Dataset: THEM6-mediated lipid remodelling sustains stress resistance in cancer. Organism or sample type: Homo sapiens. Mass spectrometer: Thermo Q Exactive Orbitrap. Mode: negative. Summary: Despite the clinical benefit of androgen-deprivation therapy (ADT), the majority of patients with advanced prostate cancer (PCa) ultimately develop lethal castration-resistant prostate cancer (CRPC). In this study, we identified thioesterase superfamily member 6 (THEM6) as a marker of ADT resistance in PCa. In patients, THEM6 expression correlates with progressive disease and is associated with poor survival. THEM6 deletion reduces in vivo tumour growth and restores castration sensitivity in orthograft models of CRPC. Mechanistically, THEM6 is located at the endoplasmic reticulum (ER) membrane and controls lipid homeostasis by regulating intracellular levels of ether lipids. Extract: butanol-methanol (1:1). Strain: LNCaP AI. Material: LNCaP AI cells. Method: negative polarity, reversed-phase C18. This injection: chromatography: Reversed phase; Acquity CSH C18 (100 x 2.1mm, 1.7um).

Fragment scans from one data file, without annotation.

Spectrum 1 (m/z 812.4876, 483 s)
strong (>30%): 253.2176 281.2490
medium (5-30%): 78.9588 96.9697 152.9962 307.2647 309.2800 417.2415 714.5093 725.5192
weak (<5%): 443.2563

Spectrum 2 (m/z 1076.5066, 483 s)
strong (>30%): 78.9588 96.9696
medium (5-30%): 176.9358 194.9465 880.5568
weak (<5%): 203.9382 300.8352 390.9283 547.6345 1035.3970 1065.8239

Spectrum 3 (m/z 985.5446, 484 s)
strong (>30%): 305.2496 887.5704
medium (5-30%): 96.9599 101.9822 202.1235 438.9420 918.2695

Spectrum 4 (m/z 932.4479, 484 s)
strong (>30%): 96.9696 253.2177 281.2487 714.5094 834.4700
medium (5-30%): 198.9192 450.2656 535.7675 536.9869 645.6215

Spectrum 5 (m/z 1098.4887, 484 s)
strong (>30%): 78.9586 96.9697 198.9181 216.9289
medium (5-30%): 88.9177 142.9479 176.9365

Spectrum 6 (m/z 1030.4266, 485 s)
strong (>30%): 198.9176 216.9288 253.2177 281.2479 714.5089 834.4766
medium (5-30%): 96.9696 274.1116 278.7315 419.9069 981.7592

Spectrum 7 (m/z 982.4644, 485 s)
strong (>30%): 96.9695 281.2487 303.2327 764.5263
medium (5-30%): 104.9958 394.6553 430.3337 491.1319 547.6318 643.1198 862.5598 884.4924

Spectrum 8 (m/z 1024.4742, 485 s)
strong (>30%): 96.9695 194.9464
medium (5-30%): 78.9587 176.9369 239.8694 282.3180 527.5604 739.4464 826.7095 828.5170

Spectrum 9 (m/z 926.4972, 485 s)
strong (>30%): 96.9697
medium (5-30%): 78.9585 176.9360 194.9478 918.7767
weak (<5%): 91.9849 195.8691 250.1510 271.2462 415.6995

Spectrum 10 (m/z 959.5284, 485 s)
strong (>30%): 96.9602 279.2319 283.2648 861.5551
medium (5-30%): 241.0120 306.7619 875.0024

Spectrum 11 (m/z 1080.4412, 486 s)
strong (>30%): 216.9281 281.2474 303.2350 764.5316 862.5548 884.4821
medium (5-30%): 78.9588 96.9698 162.0319 193.8897 198.9180 279.2316 343.1430 473.8053 893.0527

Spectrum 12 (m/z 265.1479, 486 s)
strong (>30%): 265.1481
medium (5-30%): 96.9602
weak (<5%): 61.0920 91.3173

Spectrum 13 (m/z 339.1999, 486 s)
strong (>30%): 339.2000
weak (<5%): 59.9709 223.1396

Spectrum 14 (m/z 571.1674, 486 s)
strong (>30%): 473.1900
weak (<5%): 78.9588 90.8776 318.8761 384.9924 441.2998 474.1866

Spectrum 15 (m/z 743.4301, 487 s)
strong (>30%): 152.9963 253.2179 255.2342 281.2494 391.2278 645.4478
medium (5-30%): 78.9589 300.9832

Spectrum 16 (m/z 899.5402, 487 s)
strong (>30%): 96.9600 281.2481 309.2812 801.5716
medium (5-30%): 116.0560 366.8282 382.0757 386.1565 673.0950

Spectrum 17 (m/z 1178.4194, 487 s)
strong (>30%): 216.9283 303.2334 764.5278 884.4824
medium (5-30%): 82.9813 158.9156 695.4288

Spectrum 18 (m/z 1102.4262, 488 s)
strong (>30%): 90.9379 132.9676 198.9173 216.9286 281.2476 300.8686 302.0221 303.2326 403.2125

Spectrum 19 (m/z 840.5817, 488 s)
strong (>30%): 281.2489 291.2329
medium (5-30%): 212.8321 718.1208 840.5800

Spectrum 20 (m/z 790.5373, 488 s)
strong (>30%): 281.2497 329.2496
medium (5-30%): 91.0134 241.2185 253.2180 269.2501 279.7722 285.2580 680.1570 730.5393 790.5436
weak (<5%): 56.0479

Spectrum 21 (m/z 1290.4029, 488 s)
strong (>30%): 300.8660 318.8772 336.8874
medium (5-30%): 216.9279 486.7764 729.8765 1027.1954 1205.9652

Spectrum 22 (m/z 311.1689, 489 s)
strong (>30%): 311.1690
weak (<5%): 60.0156 128.8650 163.8056 183.0125 211.9291

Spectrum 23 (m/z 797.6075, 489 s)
strong (>30%): 241.2174 288.2930
medium (5-30%): 737.5878
weak (<5%): 289.2965

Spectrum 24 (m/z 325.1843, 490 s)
strong (>30%): 325.1846
weak (<5%): 55.9492 87.9027 183.0122 277.7540 292.2522

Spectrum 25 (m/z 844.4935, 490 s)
strong (>30%): 283.2436 327.2336 436.2840 746.5180
medium (5-30%): 96.9696 196.0382 229.1959 418.2733
weak (<5%): 77.0172 78.9588 148.9284 155.0338 178.8782 388.3142

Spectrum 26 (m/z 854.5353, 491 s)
strong (>30%): 96.9697
medium (5-30%): 78.9588
weak (<5%): 279.2330

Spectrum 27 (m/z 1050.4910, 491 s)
strong (>30%): 96.9697
medium (5-30%): 78.9587 176.9361 194.9468 854.5390
weak (<5%): 416.8149 887.4966

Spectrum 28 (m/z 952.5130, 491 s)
strong (>30%): 78.9588 96.9697
medium (5-30%): 176.9360 194.9465
weak (<5%): 854.5426

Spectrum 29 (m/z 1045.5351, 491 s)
strong (>30%): 78.9587 96.9697
medium (5-30%): 176.9361 194.9466 849.5775 858.8289
weak (<5%): 90.9773 100.9709 116.9160 242.1051 245.2327 312.2799 365.2492 442.9621 591.9730 695.4509

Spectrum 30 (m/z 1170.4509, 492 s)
strong (>30%): 96.9696 198.9180 216.9285
medium (5-30%): 314.9062
weak (<5%): 225.2086 714.6827

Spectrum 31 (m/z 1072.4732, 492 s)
strong (>30%): 96.9697 198.9180 216.9285
medium (5-30%): 78.9587 176.9361 314.9074
weak (<5%): 383.1930

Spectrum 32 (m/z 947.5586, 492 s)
strong (>30%): 96.9696
medium (5-30%): 78.9587 176.9366 194.9469
weak (<5%): 250.0603 541.4419 677.2635 849.5645

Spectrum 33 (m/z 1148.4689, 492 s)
strong (>30%): 96.9697 854.5348
medium (5-30%): 110.9280 118.8487 176.9361 194.9464 520.2773 536.8130 1087.8481

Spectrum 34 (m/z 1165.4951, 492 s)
strong (>30%): 96.9696 198.9177 216.9288
medium (5-30%): 201.0427 256.8105 296.8930 314.9065 528.4659 779.0229 909.5536 1078.3073

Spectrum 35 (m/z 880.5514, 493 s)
strong (>30%): 96.9696
medium (5-30%): 78.9588

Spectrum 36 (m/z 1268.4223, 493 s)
strong (>30%): 198.9183 216.9283 314.9082
medium (5-30%): 96.9702 110.8502 1095.0363

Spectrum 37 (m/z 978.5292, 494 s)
strong (>30%): 78.9588 96.9696
medium (5-30%): 176.9362
weak (<5%): 113.1479 116.1061 125.1278 183.1020 189.0871 194.9467 236.7434 601.6156 959.1661

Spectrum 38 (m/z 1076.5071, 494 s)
strong (>30%): 78.9587 96.9696
medium (5-30%): 176.9361 194.9469 880.5463
weak (<5%): 90.1048 91.0710 365.6782 429.7871 541.6652 668.0088 673.8210

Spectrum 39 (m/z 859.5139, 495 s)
strong (>30%): 255.2333 281.2489 295.2643 761.5349
medium (5-30%): 96.9601 152.9961 269.2485
weak (<5%): 84.0756 132.8625 171.0068 396.2338 420.3630 454.7888 734.0032 762.5452 825.5133

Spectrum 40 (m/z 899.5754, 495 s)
strong (>30%): 241.0119 281.2494 283.2646 309.2801 317.2489 801.5638 899.5688
medium (5-30%): 78.9586 96.9601 152.9955 223.0013 307.2627 334.8416 419.2580 581.3140
weak (<5%): 80.1025 283.0130 491.2875

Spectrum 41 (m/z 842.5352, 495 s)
strong (>30%): 96.9696
medium (5-30%): 78.9589
weak (<5%): 86.0048 89.0190 111.1291 314.0600 417.3633 436.7887 529.4135

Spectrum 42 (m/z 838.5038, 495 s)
strong (>30%): 279.2331 281.2489
medium (5-30%): 152.9958 740.5253
weak (<5%): 96.9699 280.2369 309.2802 478.2927

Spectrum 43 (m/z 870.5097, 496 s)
strong (>30%): 283.2438 327.2333 462.3003 772.5306
medium (5-30%): 96.9693 99.0516 107.8650 282.9087 311.3539 548.3205 589.8500

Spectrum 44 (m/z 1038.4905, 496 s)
strong (>30%): 78.9587 96.9697
medium (5-30%): 87.1081 146.9199 149.8808 176.9360 194.9469 201.9246 240.1695 410.4915 535.0961 749.7822

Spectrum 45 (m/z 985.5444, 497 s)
strong (>30%): 96.9603 305.2492 887.5695
medium (5-30%): 241.0124 283.2650 419.2563 581.3113
weak (<5%): 78.9588 79.9573 138.0622 152.9956 223.0017 259.0219 733.6232 888.5765

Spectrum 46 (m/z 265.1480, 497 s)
strong (>30%): 265.1481
medium (5-30%): 96.9601
weak (<5%): 63.0622 91.0652

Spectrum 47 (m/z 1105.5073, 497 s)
strong (>30%): 887.5692
medium (5-30%): 241.0122 283.2639 305.2487 419.2581 581.3126
weak (<5%): 78.9589 152.9964 223.0016

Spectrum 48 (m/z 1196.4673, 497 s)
strong (>30%): 198.9181 216.9290
medium (5-30%): 96.9696 258.0371 516.2930

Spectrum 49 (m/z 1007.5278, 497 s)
strong (>30%): 283.2642 305.2490 887.5706
medium (5-30%): 78.9588 152.9961 223.0026 241.0119 419.2600 581.3115 888.5670
weak (<5%): 96.9696 259.0231 297.0385 919.7034

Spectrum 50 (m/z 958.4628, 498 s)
strong (>30%): 279.2318 281.2485 740.5330
medium (5-30%): 73.9871 78.9590 96.9696 110.9915 543.2663 548.3608

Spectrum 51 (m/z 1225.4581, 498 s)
strong (>30%): 887.5692
medium (5-30%): 241.0126 283.2647 305.2502
weak (<5%): 91.0863 153.8463 312.7993 419.2566 543.6067 649.9647 908.9777 972.7212 1129.8398

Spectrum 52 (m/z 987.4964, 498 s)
strong (>30%): 283.2646 889.5774
medium (5-30%): 78.9584 96.9601 96.9696 116.9288 152.9964 178.8850 179.8926 241.0121 284.2679 305.2495 306.2520 419.2585 421.2642 534.5673 558.5299 584.4899 887.5679 888.5696 987.4976
weak (<5%): 111.1004

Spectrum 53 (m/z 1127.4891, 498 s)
strong (>30%): 887.5705
medium (5-30%): 152.9956 241.0120 283.2641 305.2499 871.2149 925.0261
weak (<5%): 380.4674 1020.7716 1064.2506

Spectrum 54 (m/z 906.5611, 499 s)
strong (>30%): 96.9697
medium (5-30%): 78.9586 104.1328 400.3644

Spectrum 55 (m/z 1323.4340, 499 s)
strong (>30%): 887.5692
medium (5-30%): 241.0120 283.2645 305.2497 419.2534 1063.8330
weak (<5%): 532.2673 559.4800

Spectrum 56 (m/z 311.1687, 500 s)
strong (>30%): 311.1691
weak (<5%): 183.0119 186.8939 276.3278

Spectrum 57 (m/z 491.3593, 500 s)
strong (>30%): 473.1919
medium (5-30%): 53.9380 55.9498 127.8482 150.8161 402.0722

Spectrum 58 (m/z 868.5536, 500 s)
strong (>30%): 78.9587 96.9698
medium (5-30%): 95.1169 145.8411 225.2253 239.1133

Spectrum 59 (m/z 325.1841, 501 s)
strong (>30%): 325.1846
weak (<5%): 55.0513 104.1297 183.0118 292.0405 303.8127

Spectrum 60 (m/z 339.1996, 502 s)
strong (>30%): 339.2001
weak (<5%): 108.8480 163.0819 183.0126 232.0206

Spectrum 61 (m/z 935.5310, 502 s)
strong (>30%): 96.9599 255.2330 837.5548
medium (5-30%): 140.9224 140.9888 152.9945 160.0486 169.9762 222.9992 241.0130 283.2640 399.0702 461.5659 581.3149
weak (<5%): 74.8734

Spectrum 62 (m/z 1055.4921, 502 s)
strong (>30%): 837.5535
medium (5-30%): 79.0316 132.9996 238.8018 241.0130 255.2329 283.2640 419.2539 581.3101 910.0172

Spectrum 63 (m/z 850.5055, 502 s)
strong (>30%): 281.2495 291.2333
medium (5-30%): 87.8776 96.9694 134.1731 184.1142 305.2542 346.8938 390.8260 419.1181 752.5352
